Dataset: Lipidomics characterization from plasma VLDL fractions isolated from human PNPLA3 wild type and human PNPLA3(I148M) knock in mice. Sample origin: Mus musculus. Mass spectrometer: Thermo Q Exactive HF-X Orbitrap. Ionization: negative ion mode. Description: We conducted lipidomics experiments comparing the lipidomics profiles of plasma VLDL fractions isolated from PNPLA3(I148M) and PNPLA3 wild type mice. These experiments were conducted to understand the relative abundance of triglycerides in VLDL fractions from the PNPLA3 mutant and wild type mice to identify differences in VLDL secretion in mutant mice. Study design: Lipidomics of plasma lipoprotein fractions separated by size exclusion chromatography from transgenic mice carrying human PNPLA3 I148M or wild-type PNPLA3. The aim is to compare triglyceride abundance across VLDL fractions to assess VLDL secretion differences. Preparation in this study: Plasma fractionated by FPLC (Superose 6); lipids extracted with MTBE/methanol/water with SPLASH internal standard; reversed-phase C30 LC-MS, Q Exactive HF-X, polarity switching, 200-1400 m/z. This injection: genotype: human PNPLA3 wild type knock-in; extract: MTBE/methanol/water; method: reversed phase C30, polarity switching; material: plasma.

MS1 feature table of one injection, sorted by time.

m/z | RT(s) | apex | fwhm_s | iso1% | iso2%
538.9266 | 670 | 1.2e5 | 19 | - | -
248.8284 | 670 | 1.1e5 | 16 | - | -
245.9891 | 670 | 6.1e4 | 5 | - | -
330.1121 | 671 | 1.0e5 | 29 | - | -
294.9540 | 671 | 5.4e4 | 8 | - | -
467.9482 | 671 | 5.3e4 | 10 | - | -
652.8288 | 671 | 6.5e4 | 19 | - | -
208.0494 | 671 | 5.7e4 | 11 | - | -
212.9649 | 671 | 5.5e4 | 12 | - | -
248.9373 | 672 | 1.3e5 | 8 | - | -
311.1693 | 672 | 9.4e4 | 20 | - | -
372.1274 | 672 | 7.9e4 | 16 | - | -
642.8076 | 672 | 7.4e4 | 14 | - | -
325.1845 | 672 | 6.7e4 | 6 | - | -
225.0055 | 673 | 1.4e5 | 41 | - | -
249.2143 | 673 | 1.1e5 | 19 | - | -
514.9215 | 673 | 6.8e4 | 14 | - | -
248.7298 | 674 | 1.5e5 | 39 | - | -
249.9638 | 674 | 8.6e4 | 4 | - | -
656.8227 | 675 | 9.1e4 | 11 | - | -
550.9452 | 675 | 7.5e4 | 5 | - | -
500.9066 | 676 | 7.9e4 | 21 | - | -
735.5821 | 678 | 1.0e5 | 25 | - | -
237.0757 | 678 | 6.9e4 | 8 | - | -
458.8944 | 678 | 6.0e4 | 13 | - | -
287.0989 | 678 | 5.6e4 | 11 | - | -
369.8784 | 678 | 6.6e4 | 8 | - | -
536.9295 | 679 | 1.0e5 | 24 | - | -
242.1766 | 679 | 9.4e4 | 50 | - | -
838.9485 | 679 | 8.9e4 | 40 | - | -
610.8428 | 679 | 7.8e4 | 19 | - | -
472.9364 | 679 | 7.1e4 | 16 | - | -
726.6455 | 681 | 7.8e4 | 37 | - | -
285.9092 | 681 | 6.8e4 | 9 | - | -
484.9550 | 682 | 1.0e5 | 65 | - | -
303.9139 | 683 | 1.7e5 | 8 | - | -
249.0234 | 683 | 1.6e5 | 79 | - | -
239.0670 | 683 | 7.6e4 | 10 | - | -
455.4112 | 683 | 5.3e4 | 10 | - | -
294.9539 | 684 | 7.1e4 | 14 | - | -
290.1195 | 686 | 6.0e4 | 11 | - | -
582.8816 | 686 | 5.8e4 | 14 | - | -
219.0984 | 687 | 5.6e4 | 11 | - | -
236.9298 | 688 | 1.0e5 | 56 | - | -
249.9635 | 689 | 8.6e4 | 9 | - | -
243.0605 | 689 | 7.7e4 | 18 | - | -
248.8284 | 690 | 1.2e5 | 31 | - | -
552.9432 | 690 | 8.3e4 | 10 | - | -
250.1604 | 690 | 8.1e4 | 15 | - | -
325.1848 | 690 | 6.0e4 | 14 | - | -
247.7943 | 691 | 7.7e4 | 10 | - | -
372.1275 | 691 | 7.1e4 | 9 | - | -
249.1184 | 692 | 1.0e5 | 57 | - | -
602.8534 | 692 | 7.1e4 | 8 | - | -
369.1032 | 693 | 7.4e4 | 9 | - | -
514.9208 | 693 | 5.7e4 | 6 | - | -
443.1509 | 694 | 7.4e4 | 15 | - | -
384.9486 | 694 | 7.4e4 | 42 | - | -
303.9140 | 694 | 7.1e4 | 12 | - | -
237.0757 | 694 | 6.8e4 | 9 | - | -
248.7299 | 695 | 1.5e5 | 8 | - | -
249.2139 | 695 | 1.2e5 | 22 | - | -
369.8787 | 697 | 9.0e4 | 13 | - | -
814.6012 | 697 | 5.3e4 | 14 | - | -
357.1154 | 698 | 7.4e4 | 13 | - | -
439.4163 | 698 | 5.7e4 | 9 | - | -
550.8808 | 699 | 8.5e4 | 38 | - | -
280.0900 | 699 | 7.4e4 | 13 | - | -
317.0967 | 699 | 6.0e4 | 15 | - | -
231.0485 | 699 | 5.6e4 | 11 | - | -
225.0029 | 700 | 1.3e5 | 34 | - | -
652.8291 | 701 | 7.3e4 | 17 | - | -
242.1765 | 701 | 9.4e4 | 27 | - | -
362.8761 | 701 | 8.1e4 | 19 | - | -
642.8073 | 701 | 6.4e4 | 34 | - | -
301.5248 | 701 | 5.9e4 | 11 | - | -
346.9973 | 702 | 8.7e4 | 40 | - | -
325.1844 | 702 | 7.9e4 | 21 | - | -
396.8916 | 702 | 6.8e4 | 9 | - | -
367.1353 | 702 | 6.4e4 | 8 | - | -
248.9071 | 703 | 1.4e5 | 4 | - | -
331.9732 | 703 | 1.2e5 | 9 | - | -
514.8940 | 703 | 1.2e5 | 33 | - | -
624.8595 | 704 | 7.6e4 | 34 | - | -
414.9851 | 704 | 7.2e4 | 5 | - | -
582.8819 | 704 | 7.1e4 | 7 | - | -
250.9806 | 705 | 1.0e5 | 13 | - | -
237.0757 | 705 | 6.0e4 | 4 | - | -
262.9896 | 707 | 9.6e4 | 57 | - | -
249.9640 | 707 | 9.3e4 | 12 | - | -
483.4434 | 707 | 6.2e4 | 6 | - | -
245.9891 | 708 | 9.1e4 | 12 | - | -
640.8094 | 708 | 6.7e4 | 7 | - | -
355.0872 | 708 | 5.3e4 | 7 | - | -
814.6017 | 709 | 7.5e4 | 19 | - | -
280.0900 | 709 | 8.6e4 | 24 | - | -
376.0678 | 710 | 8.0e4 | 11 | - | -
616.8701 | 712 | 6.2e4 | 7 | - | -
472.9359 | 712 | 5.8e4 | 11 | - | -
440.8889 | 712 | 5.7e4 | 7 | - | -
